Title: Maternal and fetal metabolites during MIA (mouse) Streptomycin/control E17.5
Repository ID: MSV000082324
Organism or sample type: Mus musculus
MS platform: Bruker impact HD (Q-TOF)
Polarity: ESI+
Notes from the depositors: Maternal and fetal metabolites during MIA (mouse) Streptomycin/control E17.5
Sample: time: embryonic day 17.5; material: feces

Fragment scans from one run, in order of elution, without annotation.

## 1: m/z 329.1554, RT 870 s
Ion m/z,INTENSITY
90.9767,37
118.9706,8
134.9998,6
158.9595,7
192.8765,6
207.1273,12
212.8800,7
219.8848,6
235.8925,6
239.2331,8
242.8460,5
262.8932,6
263.8886,14
264.8952,8
265.8940,10
266.1080,8
283.1490,7
286.2896,6
286.9054,8
286.9923,8
327.2112,3
329.1577,100

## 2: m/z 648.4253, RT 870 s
Ion m/z,INTENSITY
80.9477,7
81.0295,3
210.0791,4
226.9587,3
334.2011,3
371.2350,3
396.0992,3
396.2123,16
410.2372,8
449.3065,3
523.3356,2
523.7877,4
528.3704,3
532.7192,2
536.8468,2
545.3704,3
579.3785,4
584.1620,4
593.3655,3
604.4703,3
606.3902,3
609.3183,4
630.4820,3
631.4904,2
645.5543,3
646.4333,13
646.5067,3
648.4240,100

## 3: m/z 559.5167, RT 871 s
Ion m/z,INTENSITY
80.9490,2
100.1171,2
111.0933,2
123.1164,2
152.0766,2
165.0682,2
177.1105,2
182.1156,2
193.1384,3
205.0464,2
216.9227,2
242.2861,2
259.2982,2
294.2762,17
295.1242,3
296.2882,4
302.8141,2
332.2251,2
398.0931,2
420.8802,2
488.7917,2
515.3265,5
542.8729,2
556.3561,3
556.4059,2
556.5339,2
557.5268,2
559.5169,100

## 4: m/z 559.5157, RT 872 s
Ion m/z,INTENSITY
121.0999,2
129.9214,2
182.9660,2
200.0064,2
203.1270,3
226.9503,3
254.2883,2
292.2525,2
294.2768,14
294.9380,1
295.2815,4
296.2792,1
337.0900,2
350.8076,2
354.8888,3
411.1975,2
437.1911,2
467.8427,2
486.6712,2
515.2314,2
515.3190,3
535.2148,2
556.1213,2
556.3270,2
556.3757,3
556.5364,3
557.3848,3
559.5180,100

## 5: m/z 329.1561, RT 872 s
Ion m/z,INTENSITY
90.9795,7
119.9602,6
135.0009,7
158.9650,9
222.1189,6
240.2671,7
243.8839,5
253.8892,8
256.2675,11
258.2593,4
261.1464,8
268.1699,5
282.8355,8
286.9198,9
286.9804,5
303.8245,8
313.2732,8
327.1816,13
327.2336,21
327.2812,7
327.3860,5
329.1580,100

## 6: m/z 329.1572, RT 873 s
Ion m/z,INTENSITY
90.0546,14
90.9790,26
133.9839,11
158.9657,18
159.9739,10
186.2182,12
190.8968,8
190.9685,7
212.0549,11
222.9902,16
230.8848,14
238.8723,5
247.8778,8
264.8875,9
270.1138,9
307.9761,12
327.1183,12
327.2552,9
329.1538,100

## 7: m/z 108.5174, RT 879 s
Ion m/z,INTENSITY
97.0085,34
97.9472,22
98.0156,100
100.0788,18
107.0117,19

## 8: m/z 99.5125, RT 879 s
Ion m/z,INTENSITY
83.9977,4
88.0037,32
89.0033,3
92.9362,3
94.0002,4
97.0097,100
98.0084,26

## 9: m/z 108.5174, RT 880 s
Ion m/z,INTENSITY
77.9982,7
87.0031,7
88.0046,8
94.0126,7
95.9492,4
96.0104,18
96.1300,3
97.0091,52
98.0144,100
99.0822,6
100.0167,6
100.1128,6
101.0100,10
106.0175,15

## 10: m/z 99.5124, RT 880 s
Ion m/z,INTENSITY
74.9364,5
78.9976,2
84.9479,3
84.9926,2
86.9957,2
88.0045,27
88.9991,2
97.0098,100
98.0074,18

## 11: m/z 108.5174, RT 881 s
Ion m/z,INTENSITY
74.9386,8
86.0074,17
87.0061,38
88.0051,7
95.0021,8
96.0087,100
96.9992,6
98.0141,77
98.9998,17
100.0144,6
100.9637,6
104.0306,5
105.0151,7
106.0138,10
107.0167,14

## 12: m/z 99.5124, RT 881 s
Ion m/z,INTENSITY
74.9361,3
78.9989,4
82.0124,3
87.0049,19
88.0040,49
89.0026,4
96.0083,16
97.0105,100
97.0330,5
98.0077,32

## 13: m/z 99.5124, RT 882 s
Ion m/z,INTENSITY
77.9988,5
78.9982,4
87.0044,33
88.0046,42
89.0007,6
90.9331,7
93.0028,5
96.0099,69
97.0094,100
98.0082,14

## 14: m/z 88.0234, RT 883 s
Ion m/z,INTENSITY
78.0027,100
82.0547,49
86.0174,57
88.0222,84

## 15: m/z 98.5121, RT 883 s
Ion m/z,INTENSITY
74.9368,6
77.9991,10
86.0980,9
87.0049,75
88.0041,46
88.0220,9
89.9502,6
90.9438,6
96.0089,76
97.0095,100

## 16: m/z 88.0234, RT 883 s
Ion m/z,INTENSITY
77.9993,63
86.0113,100

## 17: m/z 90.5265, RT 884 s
Ion m/z,INTENSITY
77.9988,9
79.0024,9
79.0192,26
87.0040,100
88.0038,44
88.0252,68

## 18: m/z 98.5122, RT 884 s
Ion m/z,INTENSITY
77.9992,9
87.0044,100
87.1039,6
88.0025,9
96.0087,83
97.0084,20

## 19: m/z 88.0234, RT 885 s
Ion m/z,INTENSITY
77.0012,53
83.9982,59
86.0075,100

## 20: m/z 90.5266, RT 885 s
Ion m/z,INTENSITY
74.9858,9
77.9968,6
78.9983,8
79.0196,33
82.9972,7
87.0038,100
88.0030,25
88.0231,79
88.1076,8

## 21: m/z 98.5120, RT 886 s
Ion m/z,INTENSITY
77.9971,7
82.0048,5
87.0045,100
88.0242,4
89.0031,5
90.9472,4
95.0101,5
96.0090,99
97.0089,26

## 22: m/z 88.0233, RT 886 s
Ion m/z,INTENSITY
86.0061,100
86.0259,63
88.0223,44

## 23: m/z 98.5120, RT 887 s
Ion m/z,INTENSITY
82.9965,7
86.0068,13
87.0048,100
88.0057,7
88.0228,8
90.9498,11
92.9501,2
93.9631,3
95.0122,3
95.0312,5
95.9852,3
96.0084,81
96.0807,2
97.0093,27

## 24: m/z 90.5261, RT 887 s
Ion m/z,INTENSITY
78.0390,2
78.9100,2
79.0182,5
82.9981,2
86.9511,2
87.0044,100
88.0231,12

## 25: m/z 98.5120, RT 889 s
Ion m/z,INTENSITY
77.9991,5
82.9984,2
86.0074,4
87.0048,91
88.0022,2
90.9470,7
91.9472,2
95.0126,5
96.0092,100
97.0098,5

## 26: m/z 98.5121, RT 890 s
Ion m/z,INTENSITY
78.0013,8
87.0043,76
90.9456,5
95.0105,4
96.0096,100

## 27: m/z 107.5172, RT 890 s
Ion m/z,INTENSITY
77.0025,23
86.0079,49
87.0054,20
88.9066,7
90.9479,15
93.0084,11
95.0120,100
96.0099,39
97.0060,13
97.9482,9
98.0167,11
98.9488,6
104.0091,12
104.0365,9

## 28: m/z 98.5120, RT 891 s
Ion m/z,INTENSITY
77.9976,2
86.0064,3
87.0044,90
90.9466,4
95.0134,5
96.0095,100
97.0079,3

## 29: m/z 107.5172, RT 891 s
Ion m/z,INTENSITY
82.9950,11
85.9766,9
86.0078,100
87.0049,27
88.9518,27
90.9036,12
90.9480,12
91.8792,17
93.0212,11
95.0113,95
96.0099,29
98.9517,10

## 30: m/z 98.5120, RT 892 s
Ion m/z,INTENSITY
77.9983,5
86.0063,5
87.0041,79
88.0063,3
90.0091,2
90.9484,3
95.0110,5
96.0095,100
97.0114,4

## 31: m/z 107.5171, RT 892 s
Ion m/z,INTENSITY
86.0070,100
87.0037,36
89.9514,8
90.9039,7
93.0178,17
95.0120,99
96.0084,21
98.0132,27
98.9242,4
99.0130,10
104.0178,7

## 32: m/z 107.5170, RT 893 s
Ion m/z,INTENSITY
86.0064,100
87.0040,42
87.0509,10
87.0659,10
93.0198,9
95.0126,95
96.0093,26
97.0115,11
97.0544,9
98.0196,10
99.0137,12
104.0055,9
104.0199,14

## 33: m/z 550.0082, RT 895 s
Ion m/z,INTENSITY
90.9464,2
113.9636,3
115.9589,19
133.9697,16
151.9777,3
156.9870,2
175.9892,4
184.9485,3
229.9147,2
247.9286,5
248.9165,2
318.7987,2
321.9290,5
341.9346,3
433.9464,4
470.9898,3
471.4861,2
525.9896,6
526.4946,6
526.9929,100
527.4945,23
527.9888,3
528.4934,2
536.9916,4
537.4949,3
538.4962,11
538.9976,7
545.9599,3

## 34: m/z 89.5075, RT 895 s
Ion m/z,INTENSITY
77.9991,6
86.0064,12
87.0043,100

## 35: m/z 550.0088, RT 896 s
Ion m/z,INTENSITY
95.0112,3
115.9584,23
131.9747,4
133.9689,26
151.9785,5
175.9887,2
184.9486,4
212.9127,2
247.9307,6
250.9102,2
319.9344,4
321.9304,3
341.9357,4
432.9347,3
433.9430,3
453.9455,4
454.9098,2
518.1723,3
525.9932,9
526.4948,7
526.9921,100
527.4926,31
527.9908,6
528.4949,3
536.9930,4
537.4922,4
538.4988,10
545.9550,4

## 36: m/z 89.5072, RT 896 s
Ion m/z,INTENSITY
77.9995,2
87.0045,100

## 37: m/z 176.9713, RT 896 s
Ion m/z,INTENSITY
113.9601,7
114.9728,34
116.9721,4
124.9691,7
128.9504,15
130.9866,7
133.9517,8
134.9570,6
135.0026,6
135.9461,13
146.0296,9
146.9622,13
148.0141,7
149.0112,5
152.9664,5
152.9756,8
153.9595,17
154.9793,8
155.9722,5
158.0959,4
158.9257,3
158.9612,100
159.9617,8
162.9729,8
163.9739,6
167.0290,5
172.9773,6
174.9931,8

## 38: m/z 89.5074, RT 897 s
Ion m/z,INTENSITY
77.9992,6
86.0064,5
87.0042,100
88.0056,2

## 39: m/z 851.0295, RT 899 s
Ion m/z,INTENSITY
155.9967,7
161.0310,7
176.9795,6
230.9191,6
245.9392,8
317.9402,6
319.9280,15
348.9738,9
410.9965,6
449.9449,7
451.9508,7
523.9543,7
543.9603,8
543.9870,7
544.9733,11
552.0237,9
563.9645,14
583.9612,8
592.0111,6
635.9702,11
655.9764,11
675.9745,14
693.9769,9
732.8543,6
766.8137,6
799.1397,7
807.9964,100
809.0158,20
